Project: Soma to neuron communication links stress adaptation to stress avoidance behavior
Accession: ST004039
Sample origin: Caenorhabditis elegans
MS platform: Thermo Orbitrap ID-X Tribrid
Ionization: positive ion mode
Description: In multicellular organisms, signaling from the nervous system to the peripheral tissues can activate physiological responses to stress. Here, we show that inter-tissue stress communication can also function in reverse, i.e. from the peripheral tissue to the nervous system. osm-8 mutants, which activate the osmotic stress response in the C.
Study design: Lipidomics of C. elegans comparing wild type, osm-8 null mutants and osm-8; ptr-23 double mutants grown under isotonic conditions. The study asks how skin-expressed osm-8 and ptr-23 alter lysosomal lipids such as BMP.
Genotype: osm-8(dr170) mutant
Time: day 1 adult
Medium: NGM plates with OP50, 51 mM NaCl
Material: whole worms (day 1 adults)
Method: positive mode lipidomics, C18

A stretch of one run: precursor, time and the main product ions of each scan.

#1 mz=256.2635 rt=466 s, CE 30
{"ms2": [[99.4777, 16], [172.2963, 13], [196.2720, 15], [256.2623, 100]]}

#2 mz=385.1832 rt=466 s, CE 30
{"ms2": [[88.1121, 100], [96.0453, 58], [97.0646, 95], [109.0639, 67], [144.0833, 57], [246.1398, 60], [373.2255, 51]]}

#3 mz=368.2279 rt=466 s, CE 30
{"ms2": [[54.3675, 83], [82.7554, 100], [132.1604, 94], [246.4886, 83], [265.1580, 96]]}

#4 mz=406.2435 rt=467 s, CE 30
{"ms2": [[54.7548, 51], [88.1123, 100], [142.0848, 45], [157.7216, 45], [169.8631, 46]]}

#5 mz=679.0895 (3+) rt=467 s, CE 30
{"ms2": [[166.1597, 30], [184.0733, 24], [202.1081, 46], [216.1237, 56], [233.4775, 14], [284.1843, 22], [285.1841, 24], [367.2579, 16], [391.7406, 19], [392.2437, 18], [485.2877, 20], [502.6248, 12], [527.7896, 14], [533.3298, 14], [534.3431, 14], [595.7303, 19], [666.4308, 49], [666.7590, 100], [667.0982, 30], [768.4655, 19], [850.5341, 23], [916.5611, 23], [917.0729, 32], [1345.3843, 14], [1749.9185, 13]]}

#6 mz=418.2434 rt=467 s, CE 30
{"ms2": [[88.1120, 100], [99.0438, 44], [123.0801, 39], [171.7979, 34], [287.1982, 35], [374.9384, 32]]}

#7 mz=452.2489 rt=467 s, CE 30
{"ms2": [[59.6498, 78], [89.0597, 100], [107.1971, 79], [115.4276, 82], [133.0856, 96]]}

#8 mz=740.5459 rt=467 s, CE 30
{"ms2": [[86.0967, 4], [88.1119, 100], [184.0733, 73]]}

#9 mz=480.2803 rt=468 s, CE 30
{"ms2": [[61.9053, 42], [66.4976, 42], [70.3963, 37], [88.1120, 100], [132.4169, 46], [182.3949, 45]]}

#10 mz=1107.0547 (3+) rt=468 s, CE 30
{"ms2": [[285.1812, 12], [901.0872, 12], [901.5745, 13], [1003.8267, 10], [1006.3303, 14], [1107.0602, 100], [1435.9218, 11], [1567.9913, 13]]}

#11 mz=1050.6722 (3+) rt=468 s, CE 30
{"ms2": [[216.1227, 29], [284.1847, 9], [285.1826, 13], [298.2013, 4], [367.2569, 4], [385.2712, 8], [467.3445, 4], [467.8160, 4], [485.2881, 8], [499.3020, 4], [533.3352, 5], [567.3705, 5], [568.3635, 7], [617.9043, 5], [618.4039, 4], [668.4553, 4], [768.4604, 5], [769.4816, 4], [817.0255, 5], [855.8666, 4], [911.6095, 4], [911.9247, 4], [949.9482, 4], [958.5993, 4], [978.6545, 4], [979.2990, 5], [1050.6753, 100], [1133.7162, 5], [1134.7317, 6], [1152.7372, 5], [1216.8088, 5], [1334.8274, 6], [1426.4218, 4], [1426.9581, 4], [1483.9363, 6], [1484.4325, 7]]}

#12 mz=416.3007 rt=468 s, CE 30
{"ms2": [[68.0278, 20], [79.7000, 19], [88.1120, 100], [113.0595, 25], [161.3201, 20]]}

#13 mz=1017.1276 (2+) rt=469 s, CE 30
{"ms2": [[166.1587, 52], [202.1084, 11], [216.1223, 19], [284.1859, 7], [285.1813, 16], [298.2027, 15], [367.2609, 12], [467.3104, 9], [485.2931, 9], [499.3011, 6], [508.3519, 6], [567.3645, 7], [568.3660, 7], [581.3787, 8], [608.9023, 7], [609.4039, 5], [650.4428, 12], [716.4570, 6], [768.4629, 12], [782.4830, 9], [792.0352, 8], [816.5167, 5], [817.0148, 6], [850.5297, 7], [864.5664, 5], [999.1379, 81], [999.6387, 100], [1000.1390, 54], [1000.6552, 8], [1051.6577, 7], [1416.9177, 6], [1700.0557, 6], [1702.0989, 6], [1832.1522, 18], [1833.1194, 16], [1834.1200, 9]]}

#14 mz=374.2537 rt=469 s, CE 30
{"ms2": [[53.0617, 32], [59.0605, 35], [66.9989, 33], [74.0965, 47], [88.1120, 100]]}

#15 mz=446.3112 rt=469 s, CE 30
{"ms2": [[88.1119, 100], [102.1276, 45], [300.4110, 25]]}

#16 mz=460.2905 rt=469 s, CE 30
{"ms2": [[88.1119, 73], [102.1277, 55], [119.0860, 57], [159.0653, 100], [213.2596, 37], [383.3195, 42]]}

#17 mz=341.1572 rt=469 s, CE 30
{"ms2": [[83.9829, 75], [101.0813, 74], [161.9920, 75], [341.1559, 100]]}

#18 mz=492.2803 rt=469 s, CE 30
{"ms2": [[59.0604, 64], [83.0922, 35], [88.1122, 100], [102.1273, 92], [164.8968, 41], [171.8012, 32]]}

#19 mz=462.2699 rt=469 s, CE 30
{"ms2": [[74.0963, 42], [88.1120, 100], [102.1279, 64], [405.6636, 37]]}

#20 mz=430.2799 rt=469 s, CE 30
{"ms2": [[59.4860, 34], [64.1049, 36], [88.1119, 100], [208.6664, 39]]}

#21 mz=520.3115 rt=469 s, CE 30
{"ms2": [[66.2089, 38], [76.5896, 41], [88.1120, 100], [103.6228, 40], [118.4683, 44], [123.0813, 52], [286.1745, 41]]}

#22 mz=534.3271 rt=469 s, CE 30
{"ms2": [[59.0603, 100], [59.3180, 78], [88.1120, 94], [122.9162, 73], [134.5108, 68], [410.5644, 78]]}

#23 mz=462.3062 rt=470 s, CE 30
{"ms2": [[59.0602, 44], [65.0281, 38], [88.1120, 100], [97.0057, 32], [97.0648, 40], [98.8935, 31], [99.0438, 46], [102.1276, 37], [123.0802, 38], [217.7768, 33]]}

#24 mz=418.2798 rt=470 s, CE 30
{"ms2": [[59.0605, 43], [88.1121, 100], [105.0785, 44], [123.0798, 42], [257.8235, 38], [275.0901, 45], [282.9973, 45], [318.6814, 39], [404.4738, 42]]}

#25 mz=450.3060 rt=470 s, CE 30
{"ms2": [[59.0604, 54], [88.1120, 100], [106.9490, 30], [123.1175, 28], [388.2385, 30], [406.4111, 33]]}

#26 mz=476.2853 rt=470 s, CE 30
{"ms2": [[88.1121, 100], [195.1550, 43], [295.9677, 47]]}

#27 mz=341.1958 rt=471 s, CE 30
{"ms2": [[52.5704, 100], [63.7687, 86], [180.5263, 87], [209.0797, 96], [209.5091, 95], [221.8997, 98]]}

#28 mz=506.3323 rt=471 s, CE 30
{"ms2": [[54.8125, 25], [59.0602, 28], [70.1662, 25], [88.1120, 100], [123.0810, 26], [335.5323, 23]]}

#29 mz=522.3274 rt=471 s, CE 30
{"ms2": [[88.1120, 100], [93.0784, 45], [97.0643, 76], [328.0392, 45]]}

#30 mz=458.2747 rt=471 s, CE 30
{"ms2": [[57.7420, 39], [62.8488, 46], [65.5624, 42], [74.4481, 46], [84.2729, 39], [88.1119, 100], [126.6381, 35], [186.5545, 39], [221.0558, 44]]}

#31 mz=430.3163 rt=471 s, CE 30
{"ms2": [[88.1120, 100], [102.1276, 30], [123.0798, 30], [277.0499, 26]]}

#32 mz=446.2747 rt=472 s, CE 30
{"ms2": [[59.0607, 34], [74.0963, 32], [88.1121, 100], [379.0719, 29]]}

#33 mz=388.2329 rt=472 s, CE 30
{"ms2": [[53.8153, 14], [54.2713, 13], [56.1733, 14], [62.0574, 12], [64.7562, 12], [68.8600, 13], [88.1121, 100], [89.5412, 15]]}

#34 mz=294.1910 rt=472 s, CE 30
{"ms2": [[50.3341, 81], [60.7882, 80], [72.1440, 76], [77.8125, 91], [134.4976, 68], [146.6918, 89], [153.3167, 100], [216.1520, 77]]}

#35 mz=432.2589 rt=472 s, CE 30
{"ms2": [[54.0617, 18], [55.6624, 18], [88.1119, 100], [93.9151, 17], [110.6701, 20], [270.6674, 19], [271.4787, 21]]}

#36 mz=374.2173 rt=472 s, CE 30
{"ms2": [[74.0964, 38], [76.9075, 32], [78.4694, 35], [88.1120, 100], [111.2273, 34]]}

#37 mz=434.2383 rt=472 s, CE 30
{"ms2": [[74.0965, 60], [84.1606, 33], [88.1120, 100], [91.3484, 34], [102.7058, 34], [127.9580, 32], [152.5851, 34]]}

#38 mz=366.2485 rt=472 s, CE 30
{"ms2": [[57.1654, 100], [140.3065, 97], [257.5647, 95], [262.8699, 91]]}

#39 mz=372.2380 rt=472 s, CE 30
{"ms2": [[58.9321, 27], [59.0606, 43], [61.9053, 28], [63.0409, 27], [74.0961, 40], [77.9344, 31], [88.1119, 100], [102.1278, 40], [109.9593, 30], [216.0119, 30]]}

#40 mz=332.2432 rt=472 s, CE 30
{"ms2": [[52.6412, 55], [59.9556, 65], [63.7954, 71], [88.1116, 100], [89.2280, 63], [128.6703, 65], [169.0864, 80], [237.6945, 71]]}
